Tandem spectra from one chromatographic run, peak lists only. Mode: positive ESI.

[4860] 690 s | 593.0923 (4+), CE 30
168.1068(20)
175.0962(14)
176.0755(12)
177.1121(93)
180.1018(17)
190.1200(9)
193.0495(84)
194.0529(9)
199.1252(29)
221.1386(40)
237.0758(100)
238.0793(13)
243.1518(19)
265.1639(12)
281.1020(35)
283.1748(14)
325.1286(25)
343.1656(26)
344.1717(54)
369.1544(13)
413.1811(9)
468.2506(11)

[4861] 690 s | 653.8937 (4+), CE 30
193.0495(72)
194.0529(6)
199.1252(10)
221.1386(17)
229.6520(5)
237.0759(100)
238.0791(12)
243.1512(6)
251.6648(5)
265.1645(5)
281.1022(19)
325.1285(9)
369.1552(7)
457.7507(4)
649.6392(11)
649.8895(22)
650.1386(14)
650.3894(5)
653.8964(10)
787.1597(5)
787.4913(7)
807.4854(4)

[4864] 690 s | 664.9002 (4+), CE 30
193.0495(72)
194.0528(7)
199.1251(11)
221.1385(18)
229.6519(5)
237.0758(100)
238.0792(13)
243.1512(6)
251.6651(5)
265.1642(4)
281.1021(21)
283.1750(4)
325.1282(11)
369.1548(8)
660.6453(11)
660.8955(22)
661.1446(13)
661.3956(9)
664.9035(12)
801.8331(6)
802.1670(8)
822.1577(4)

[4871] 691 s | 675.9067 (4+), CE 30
193.0496(61)
194.0530(7)
199.1254(12)
221.1385(21)
229.6519(6)
237.0759(100)
238.0794(13)
243.1516(8)
251.6642(5)
265.1641(6)
281.1021(21)
283.1752(5)
325.1283(13)
369.1544(9)
671.6534(12)
671.9014(28)
672.1517(17)
672.4008(9)
675.9092(19)
816.8435(7)
822.1587(7)
836.8270(6)

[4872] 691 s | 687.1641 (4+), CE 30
193.0496(67)
194.0529(7)
199.1252(10)
221.1387(17)
229.6519(6)
237.0759(100)
238.0793(14)
243.1518(6)
251.6650(5)
281.1022(24)
325.1287(15)
369.1554(9)
678.8895(4)
682.6580(16)
682.9087(23)
683.1578(16)
683.4096(6)
687.1649(32)
831.1842(6)
831.5175(6)
831.8525(4)
851.5084(5)

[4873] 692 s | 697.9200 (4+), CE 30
193.0496(61)
194.0532(7)
199.1253(11)
221.1386(19)
229.6521(7)
237.0759(100)
238.0792(15)
243.1513(7)
251.6646(5)
281.1021(21)
325.1287(12)
369.1553(8)
693.6647(15)
693.9154(25)
694.1658(19)
694.4153(9)
697.9221(24)
836.8308(4)
845.8604(6)
846.1953(9)
846.5287(4)
851.5032(5)

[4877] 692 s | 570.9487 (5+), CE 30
199.1254(17)
221.1384(24)
221.6404(5)
237.0759(100)
238.0790(14)
243.1522(7)
251.6649(5)
265.1651(6)
273.6780(3)
281.1023(17)
283.1754(6)
325.1285(11)
369.1552(9)
413.1807(3)
704.6618(4)
704.9225(6)
705.1760(6)
708.9232(4)
709.1779(16)
709.4291(12)
709.6762(4)

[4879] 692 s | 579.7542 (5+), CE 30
199.1252(19)
221.1386(27)
229.6521(5)
237.0759(100)
238.0792(13)
243.1515(10)
251.6645(5)
265.1646(7)
281.1022(20)
283.1745(6)
309.1906(4)
325.1284(14)
369.1548(9)
413.1802(4)
576.3420(5)
715.6796(5)
715.9318(7)
716.1812(5)
719.9346(6)
720.1859(14)
720.4367(12)
720.6872(5)

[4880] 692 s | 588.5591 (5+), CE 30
221.1385(26)
221.6401(4)
229.6520(4)
237.0759(100)
238.0793(13)
243.1514(9)
251.6651(5)
265.1651(8)
273.6776(4)
281.1021(17)
283.1752(5)
325.1284(11)
369.1545(8)
413.1798(4)
464.1348(9)
585.1560(4)
726.9333(6)
730.9414(5)
731.1924(15)
731.4424(9)
731.6918(5)
731.9451(4)

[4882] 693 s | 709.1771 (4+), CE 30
198.0887(9)
199.1252(11)
221.1384(24)
229.6519(7)
237.0759(100)
238.0796(15)
243.1524(6)
251.6642(6)
273.6772(6)
281.1022(45)
282.1052(6)
325.1285(30)
369.1547(18)
413.1811(9)
667.3987(8)
700.8895(12)
704.6705(19)
704.9210(26)
705.1731(19)
705.4254(11)
709.1815(43)
860.8730(6)

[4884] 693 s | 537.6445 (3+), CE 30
117.0910(10)
124.0806(18)
131.0702(10)
133.0858(100)
146.0937(9)
149.0234(43)
155.0987(10)
176.0754(13)
177.1121(52)
193.0495(78)
194.0529(8)
198.0883(9)
199.1250(13)
221.1386(23)
237.0758(70)
238.0795(9)
243.1516(8)
281.1020(26)
325.1284(18)
369.1541(12)
797.4528(10)
797.9562(10)

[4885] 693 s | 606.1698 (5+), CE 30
221.1386(25)
229.6519(4)
237.0759(100)
238.0792(12)
243.1512(8)
251.6648(4)
265.1648(6)
281.1023(20)
283.1746(5)
301.1551(19)
309.1922(4)
325.1287(12)
369.1547(9)
413.1798(4)
602.5635(4)
602.7624(8)
602.9636(6)
603.1667(4)
752.9579(5)
753.2068(13)
753.4525(8)
753.6989(4)

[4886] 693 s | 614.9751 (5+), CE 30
221.1385(25)
229.6519(4)
237.0759(100)
238.0792(12)
243.1517(8)
251.6642(4)
265.1646(8)
281.1023(17)
283.1750(6)
309.1911(4)
325.1283(11)
327.2009(3)
369.1552(8)
413.1802(3)
611.3686(4)
611.5709(11)
611.7715(8)
611.9708(3)
705.1917(4)
763.9616(5)
764.2130(11)
764.4592(7)

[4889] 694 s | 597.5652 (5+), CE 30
219.1235(5)
221.1387(34)
221.6402(5)
229.6519(6)
237.0761(100)
238.0792(15)
243.1518(11)
251.6641(5)
265.1648(8)
281.1024(34)
283.1748(6)
309.1909(5)
325.1287(25)
326.1327(4)
327.2010(5)
369.1550(16)
413.1804(8)
593.7587(5)
593.9609(7)
594.1627(6)
594.3654(6)
742.4478(5)

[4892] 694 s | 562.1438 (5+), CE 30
193.0496(99)
194.0528(9)
198.0889(18)
199.1253(32)
207.6384(7)
220.1022(10)
221.1387(47)
229.6518(7)
237.0760(100)
238.0796(14)
243.1514(16)
263.0910(8)
265.1649(15)
281.1023(64)
282.1060(10)
283.1752(9)
325.1285(46)
327.2020(7)
369.1547(29)
413.1811(17)
558.7411(8)
562.1475(7)

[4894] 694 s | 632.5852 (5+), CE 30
221.1386(31)
229.6521(7)
237.0759(100)
238.0793(11)
243.1513(11)
251.6645(6)
265.1646(10)
281.1023(30)
282.1055(5)
283.1750(6)
309.1904(5)
325.1283(21)
327.2014(5)
369.1544(13)
413.1801(7)
628.9816(13)
629.1810(16)
629.3827(12)
629.5827(10)
632.5857(11)
786.2224(6)
786.4723(5)

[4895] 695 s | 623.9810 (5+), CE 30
221.1386(35)
237.0759(100)
238.0792(13)
243.1515(12)
265.1646(9)
281.1021(38)
283.1752(9)
301.1541(8)
309.1916(6)
325.1285(26)
369.1549(18)
374.1301(8)
413.1806(8)
468.2133(14)
498.2080(11)
499.2164(7)
605.2963(12)
617.1725(7)
620.3740(19)
620.5746(15)
620.7773(10)
623.9760(7)

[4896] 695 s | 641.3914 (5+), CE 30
221.1387(31)
229.6519(5)
237.0760(100)
238.0793(13)
243.1515(12)
251.6653(4)
265.1646(8)
281.1022(30)
282.1055(5)
283.1748(5)
309.1907(5)
325.1285(19)
327.2018(5)
369.1546(13)
413.1807(6)
637.7886(7)
637.9861(16)
638.1874(13)
638.3868(7)
641.3984(12)
797.2371(5)
797.4825(6)

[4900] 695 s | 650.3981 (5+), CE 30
229.6521(7)
237.0762(100)
237.1231(7)
238.0795(11)
243.1518(12)
251.6647(6)
265.1649(9)
273.6786(6)
281.1024(44)
282.1055(6)
283.1752(8)
325.1287(30)
327.2018(5)
360.1928(8)
369.1555(18)
413.1805(7)
643.3892(5)
643.5886(5)
646.5933(8)
646.7923(15)
646.9920(16)
647.1909(9)

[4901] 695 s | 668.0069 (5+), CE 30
237.0761(100)
238.0796(15)
243.1514(11)
251.6650(6)
263.0914(5)
265.1648(8)
281.1024(36)
282.1061(6)
283.1753(8)
309.1908(5)
325.1288(23)
326.1329(5)
327.2014(5)
353.2167(4)
369.1551(14)
413.1810(7)
661.0002(5)
664.1984(7)
664.4004(22)
664.6018(20)
664.8019(11)
668.0070(22)

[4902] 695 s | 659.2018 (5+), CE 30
229.6521(5)
237.0760(100)
238.0795(14)
243.1516(12)
263.0912(4)
265.1648(10)
281.1023(37)
282.1056(5)
283.1753(8)
309.1917(6)
325.1284(26)
327.2004(4)
353.2167(4)
369.1545(15)
413.1814(8)
652.3960(6)
655.3976(10)
655.5990(13)
655.7972(21)
655.9952(9)
656.2014(5)
659.1995(9)

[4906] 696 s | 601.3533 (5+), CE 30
212.1335(4)
219.1233(5)
220.1027(4)
221.1387(38)
221.6407(7)
229.6525(7)
237.0761(100)
238.0794(14)
243.1518(13)
251.6649(4)
263.0919(4)
265.1650(11)
273.6785(5)
281.1024(34)
282.1059(5)
283.1749(9)
309.1907(5)
325.1287(24)
327.2013(6)
353.2175(4)
369.1552(16)
413.1812(8)

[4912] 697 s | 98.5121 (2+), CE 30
53.0393(10)
55.0549(17)
56.9428(17)
57.0457(8)
57.9355(34)
60.1583(8)
68.1877(25)
68.1916(27)
70.0656(18)
72.9377(23)
79.0546(33)
81.0701(100)
87.0042(33)
90.9477(14)
95.9466(8)
113.9636(15)
116.9718(11)
131.9742(17)
136.7098(9)
138.3506(10)

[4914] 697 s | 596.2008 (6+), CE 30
265.1646(5)
281.1022(18)
325.1285(11)
359.0762(3)
369.1550(10)
385.0919(60)
386.0955(6)
413.1812(4)
429.1184(100)
430.1220(12)
473.1448(9)
517.1711(4)
561.1973(36)
562.2006(5)
579.2079(25)

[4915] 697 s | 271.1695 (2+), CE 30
60.0813(22)
67.0547(33)
68.0599(11)
69.0704(6)
79.0546(6)
81.0701(42)
85.0286(100)
88.0396(10)
93.0698(7)
95.0855(43)
107.0857(6)
109.1011(20)
123.1166(7)
144.1020(14)
144.5668(6)
162.1125(10)
234.6247(6)
243.1379(12)
250.1458(15)
271.1690(51)
277.2164(13)
433.2378(7)

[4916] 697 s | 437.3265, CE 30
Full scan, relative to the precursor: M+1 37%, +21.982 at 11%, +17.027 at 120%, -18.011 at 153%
81.0701(23)
89.0598(28)
95.0855(67)
107.0856(20)
109.1013(19)
110.0362(33)
113.0961(31)
119.0857(17)
133.0860(15)
145.1012(19)
147.1165(17)
157.1015(14)
159.1172(16)
213.1640(37)
231.1744(19)
239.1792(19)
347.2737(22)
365.2839(87)
383.2944(100)
401.3050(91)
419.3174(29)
437.3297(51)

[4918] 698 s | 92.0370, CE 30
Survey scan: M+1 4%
52.0188(100)
59.9308(24)
66.0217(14)
89.0020(61)

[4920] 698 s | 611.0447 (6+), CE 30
251.6652(18)
263.0912(12)
265.1647(26)
273.6781(12)
281.1022(100)
282.1053(15)
283.1750(19)
307.1183(12)
309.1902(13)
323.1128(10)
325.1286(73)
326.1325(14)
327.2018(16)
353.2170(13)
369.1549(47)
371.2294(10)
397.2438(9)
413.1809(25)
415.2552(8)
457.2065(13)
605.3550(17)
679.4174(9)

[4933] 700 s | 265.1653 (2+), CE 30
52.7049(34)
66.4122(35)
69.1545(100)
70.8889(31)
73.0291(53)
80.4361(34)
80.8896(33)
81.0701(48)
89.0597(75)
89.4477(35)
95.0854(45)
97.4239(67)
98.0531(39)
121.0840(55)
193.0493(58)
201.1651(42)
219.8542(38)
232.4433(37)
312.4294(38)
313.2761(38)
363.9734(37)
484.0893(36)

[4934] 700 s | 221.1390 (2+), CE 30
57.0705(34)
58.0658(53)
81.0703(33)
83.0859(42)
89.0598(84)
91.0542(32)
95.0854(51)
100.0369(31)
105.0704(52)
109.1010(32)
111.0805(32)
119.0857(43)
121.0646(40)
123.0802(35)
133.1012(38)
153.0908(38)
161.1325(100)
165.0907(33)
178.1235(51)
193.1585(41)
203.1433(50)
383.1434(37)

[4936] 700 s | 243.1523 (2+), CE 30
52.0559(20)
53.4955(21)
68.3071(100)
71.4047(20)
73.0288(36)
80.0549(36)
85.0286(27)
89.0598(19)
97.4222(37)
97.4278(29)
102.8997(19)
167.8949(19)
199.9582(20)
243.1502(97)
382.8083(22)
438.0049(20)

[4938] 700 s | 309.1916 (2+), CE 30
59.0498(100)
65.3251(22)
70.3344(24)
73.0290(65)
89.0597(25)
94.0678(26)
97.4275(97)
107.0853(32)
117.0911(28)
123.0806(27)
126.5384(31)
133.0861(50)
161.4201(21)
193.0502(37)
216.5322(26)
269.2619(25)
273.1856(54)
291.1227(43)
291.1957(38)
318.1537(26)
375.7953(22)
397.4607(27)

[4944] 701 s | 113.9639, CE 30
51.1833(14)
52.8209(14)
66.2422(14)
67.8989(100)
97.4219(36)
97.4284(32)
107.1734(14)
111.6674(13)

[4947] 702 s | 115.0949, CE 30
62.4612(62)
65.2671(63)
71.2834(74)
78.7173(73)
84.5010(67)
90.3901(71)
97.4254(100)

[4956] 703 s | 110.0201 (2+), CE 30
68.3713(100)
91.9492(18)
97.4261(36)
102.4252(21)
115.4939(17)
149.7168(19)

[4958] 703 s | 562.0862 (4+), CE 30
155.0993(18)
168.1073(11)
175.0964(9)
176.0757(26)
177.1121(100)
193.0496(92)
194.0533(11)
198.0884(14)
199.1252(24)
221.1385(41)
229.6516(9)
237.0758(66)
238.0790(9)
243.1521(14)
265.1644(10)
281.1022(61)
282.1051(9)
283.1763(11)
317.6592(9)
325.1289(46)
369.1545(30)
413.1810(18)

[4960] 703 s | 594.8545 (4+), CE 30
168.1070(14)
175.0966(11)
176.0756(29)
177.1123(100)
180.1019(10)
193.0498(81)
194.0534(12)
198.0887(14)
199.1253(27)
221.1388(44)
237.0762(71)
238.0795(12)
243.1517(14)
265.1648(11)
281.1025(58)
282.1053(9)
283.1753(11)
307.1173(8)
325.1288(42)
326.1317(8)
369.1546(21)
413.1815(14)

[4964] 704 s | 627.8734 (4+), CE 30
175.0966(13)
176.0756(23)
177.1123(100)
190.1202(12)
193.0497(69)
198.0889(17)
199.1254(35)
205.1074(8)
220.1030(8)
221.1387(54)
229.6520(8)
237.0762(62)
243.1514(16)
265.1648(14)
281.1024(53)
282.1059(9)
283.1760(11)
309.1918(8)
325.1288(36)
327.2026(8)
369.1547(22)
413.1809(11)

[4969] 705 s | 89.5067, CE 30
55.9350(5)
72.9375(27)
74.9979(4)
77.9989(7)
87.0041(100)
88.0043(5)

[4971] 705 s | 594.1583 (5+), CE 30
220.1017(11)
221.1385(94)
229.6521(11)
237.0759(76)
238.0788(13)
243.1517(36)
263.0915(14)
265.1648(25)
281.1023(100)
282.1053(19)
283.1754(24)
301.1542(15)
307.1179(11)
325.1282(76)
326.1321(14)
327.2008(16)
344.1730(16)
353.2165(13)
369.1544(52)
413.1799(28)
590.7549(13)
591.3577(11)

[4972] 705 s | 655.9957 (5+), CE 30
229.6519(15)
237.0761(75)
238.0794(11)
243.1513(23)
243.6535(11)
251.6641(12)
263.0908(12)
265.1649(22)
281.1024(100)
282.1057(16)
283.1758(20)
307.1184(12)
309.1912(14)
323.1139(10)
325.1288(67)
326.1334(10)
327.2013(12)
369.1551(39)
371.2286(10)
413.1803(19)
652.3995(13)
652.5914(16)

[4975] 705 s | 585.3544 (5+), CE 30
221.1387(97)
221.6405(15)
229.6516(16)
237.0760(67)
243.1514(40)
243.6529(12)
251.6645(12)
263.0922(14)
265.1649(26)
281.1021(100)
282.1056(18)
283.1755(24)
307.1177(11)
309.1911(14)
325.1286(66)
327.2022(16)
353.2171(14)
369.1547(50)
370.1577(12)
413.1807(23)
457.2057(15)
582.1492(11)

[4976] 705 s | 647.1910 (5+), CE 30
221.6404(15)
229.6521(13)
237.0760(77)
238.0791(11)
243.1518(32)
251.6646(13)
263.0919(13)
265.1648(26)
273.6787(10)
281.1023(100)
282.1058(16)
283.1750(19)
307.1178(14)
309.1912(14)
325.1286(74)
326.1315(11)
327.2020(14)
353.2168(10)
369.1550(41)
413.1806(21)
457.2056(10)
643.5837(11)

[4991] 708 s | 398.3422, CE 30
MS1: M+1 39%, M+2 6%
59.0497(2)
89.0597(1)
98.0962(2)
101.0598(1)
124.0757(1)
133.0858(1)
398.3417(100)

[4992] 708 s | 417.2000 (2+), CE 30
89.0599(11)
133.0859(4)
162.0314(3)
184.0443(20)
184.5455(4)
193.0487(4)
195.1228(3)
206.0575(100)
206.5593(22)
303.1151(11)
303.6170(4)
325.1281(23)
325.6296(6)
333.6406(5)
385.0930(7)
399.3288(3)
429.1191(6)
473.1447(4)

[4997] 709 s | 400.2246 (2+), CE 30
67.8570(27)
89.0595(20)
97.4266(14)
101.0597(15)
124.0757(13)
148.1116(22)
162.0312(11)
166.0860(70)
180.1016(45)
184.0442(42)
193.0494(12)
206.0574(100)
206.5592(19)
288.1451(17)
289.1536(13)
291.1706(18)
301.1549(59)
302.1573(10)
303.1704(24)
337.6817(23)
385.0911(10)
509.2752(26)

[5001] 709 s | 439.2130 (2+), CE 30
67.8825(4)
89.0597(17)
133.0858(7)
162.0313(4)
184.0442(23)
184.5456(6)
193.0497(6)
195.1230(3)
206.0575(100)
206.5592(24)
303.1152(4)
325.1284(22)
325.6302(6)
333.6415(6)
347.1414(19)
347.6440(6)
355.6551(6)
385.0918(10)
429.1181(7)
473.1446(6)

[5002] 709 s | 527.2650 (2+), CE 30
73.0289(18)
87.0442(21)
88.0231(10)
89.0598(72)
102.0675(8)
110.0362(63)
110.5379(9)
133.0858(46)
149.0233(42)
177.1120(18)
193.0495(100)
194.0525(8)
206.0576(19)
237.0760(38)
281.1018(10)
385.0916(35)
405.2116(9)
413.7256(11)
429.1186(17)
435.7394(7)
509.3508(9)
844.4534(7)

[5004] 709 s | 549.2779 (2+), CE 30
87.0441(15)
88.0232(12)
89.0597(63)
102.0676(7)
110.0362(60)
110.5379(7)
133.0859(40)
149.0233(37)
177.1120(13)
193.0495(100)
194.0528(9)
206.0575(21)
237.0758(47)
281.1023(7)
325.1281(6)
385.0915(36)
427.2248(10)
429.1182(28)
435.7382(19)
436.2402(8)
531.7592(10)
888.4805(8)

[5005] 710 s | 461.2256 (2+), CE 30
89.0598(24)
110.0362(4)
133.0858(11)
184.0442(26)
184.5458(5)
193.0496(8)
206.0574(100)
206.5591(22)
325.1284(11)
325.6298(4)
347.1414(24)
347.6432(8)
355.6539(7)
369.1543(15)
369.6568(7)
377.6679(9)
378.1691(4)
385.0916(13)
429.1182(6)
444.1990(4)
473.1438(8)
517.1711(4)

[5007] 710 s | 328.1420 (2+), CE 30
67.9084(6)
98.9842(21)
174.9929(3)
238.1102(27)
238.6126(10)
245.1178(9)
245.6207(3)
259.1148(3)
268.1207(48)
268.6226(19)
275.1284(6)
298.1315(93)
298.6330(33)
328.1420(100)

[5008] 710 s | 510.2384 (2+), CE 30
73.0289(21)
80.0548(10)
87.0442(25)
88.0232(22)
89.0598(99)
101.0596(10)
110.0363(88)
110.5378(13)
133.0859(60)
149.0234(49)
162.0314(12)
176.0762(9)
177.1120(22)
184.0443(34)
193.0496(100)
194.0533(13)
206.0576(96)
206.5594(20)
237.0759(50)
281.1023(13)
385.0915(25)
429.1189(26)

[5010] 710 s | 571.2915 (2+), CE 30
87.0442(18)
88.0232(11)
89.0598(71)
102.0676(7)
110.0363(53)
133.0859(45)
149.0235(38)
177.1122(18)
184.0443(8)
193.0496(100)
194.0531(7)
206.0576(29)
237.0759(46)
281.1021(10)
385.0919(34)
429.1182(41)
449.2384(10)
457.7520(17)
473.1440(8)
553.7726(15)
696.4371(9)
932.5074(7)

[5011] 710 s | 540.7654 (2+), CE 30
87.0442(19)
88.0232(16)
89.0598(78)
102.0676(8)
110.0363(68)
110.5382(8)
124.0808(7)
133.0859(50)
149.0235(41)
177.1121(18)
184.0443(14)
193.0496(100)
194.0530(9)
206.0576(42)
206.5592(9)
237.0759(48)
281.1019(11)
325.1288(8)
385.0920(23)
427.2248(10)
429.1185(24)
435.7397(7)

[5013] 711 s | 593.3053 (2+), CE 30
87.0442(22)
88.0232(13)
89.0598(86)
110.0362(66)
133.0859(60)
149.0234(40)
177.1122(23)
180.1019(47)
184.0444(13)
193.0495(100)
206.0576(38)
221.1385(10)
237.0759(51)
281.1022(11)
301.1547(25)
303.1705(45)
385.0918(40)
429.1182(56)
473.1440(10)
479.7654(11)
575.7855(16)
740.4640(10)

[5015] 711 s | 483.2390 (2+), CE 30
67.7802(5)
89.0598(31)
117.0910(20)
133.0860(16)
162.1125(60)
175.1331(10)
184.0443(24)
184.5461(6)
193.0494(8)
206.0576(100)
206.5593(26)
325.1288(5)
347.1417(12)
369.1548(18)
369.6563(7)
377.6678(9)
385.0921(14)
391.1673(7)
399.6813(5)
424.1783(5)
429.1183(8)
473.1449(8)

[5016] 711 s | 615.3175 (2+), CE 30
87.0442(31)
88.0232(15)
89.0598(100)
102.0676(14)
110.0363(65)
124.0807(10)
133.0859(71)
149.0235(34)
177.1122(30)
184.0444(15)
193.0496(82)
199.1254(8)
206.0577(40)
221.1386(14)
237.0759(40)
281.1023(11)
385.0919(37)
429.1183(56)
430.1225(9)
473.1444(9)
597.7989(16)
784.4913(10)

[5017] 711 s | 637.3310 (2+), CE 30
88.0233(15)
89.0598(100)
102.0676(18)
110.0363(66)
117.0911(10)
124.0807(13)
133.0860(84)
149.0236(31)
177.1123(36)
184.0444(14)
193.0497(66)
199.1254(9)
206.0577(44)
206.5593(9)
221.1386(16)
237.0761(36)
281.1023(13)
385.0920(36)
429.1183(51)
473.1442(10)
619.8130(12)
828.5165(9)

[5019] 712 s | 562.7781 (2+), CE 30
80.0548(11)
87.0442(29)
88.0233(13)
89.0598(100)
102.0676(13)
110.0362(55)
124.0808(8)
133.0859(65)
146.0938(8)
149.0235(29)
162.0312(8)
177.1122(27)
184.0444(29)
193.0496(65)
206.0576(88)
206.5591(17)
221.1385(10)
237.0760(29)
281.1026(12)
385.0916(24)
429.1179(23)
473.1445(8)

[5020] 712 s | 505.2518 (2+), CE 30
73.0289(5)
89.0598(38)
110.0362(7)
133.0859(19)
177.1123(6)
184.0443(30)
184.5460(5)
193.0497(11)
206.0576(100)
206.5593(20)
325.1287(6)
347.1417(8)
369.1548(12)
369.6560(4)
377.6675(7)
385.0915(15)
391.1678(11)
399.6812(10)
413.1811(6)
421.6938(5)
429.1181(9)
473.1445(10)

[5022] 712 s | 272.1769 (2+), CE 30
55.0549(41)
57.0705(12)
60.0814(20)
67.0548(8)
69.0704(62)
81.0702(20)
83.0858(44)
85.0286(100)
88.0394(23)
95.0856(19)
97.1012(31)
109.1013(10)
144.1020(14)
144.5668(20)
148.5967(8)
151.5747(8)
162.1126(22)
235.6328(9)
433.2364(10)
447.2529(14)
461.2675(17)
475.2825(9)

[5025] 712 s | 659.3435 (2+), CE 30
102.0675(21)
110.0362(70)
117.0910(11)
124.0806(13)
131.0702(9)
133.0858(100)
146.0938(10)
149.0234(36)
162.0311(10)
177.1120(41)
184.0442(26)
193.0495(69)
199.1252(11)
206.0575(72)
206.5592(13)
221.1385(17)
237.0758(35)
281.1020(14)
385.0916(32)
429.1180(48)
473.1440(13)
641.8258(9)

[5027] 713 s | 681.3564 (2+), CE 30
102.0675(20)
110.0362(67)
110.5379(9)
117.0910(12)
124.0806(14)
131.0702(9)
133.0858(100)
146.0938(11)
149.0234(34)
177.1121(45)
184.0442(23)
193.0495(64)
199.1252(11)
206.0575(68)
206.5592(14)
221.1384(19)
237.0758(33)
281.1021(12)
325.1284(8)
385.0915(35)
429.1180(46)
473.1440(14)

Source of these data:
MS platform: Thermo Scientific Q Exactive Plus
Accession: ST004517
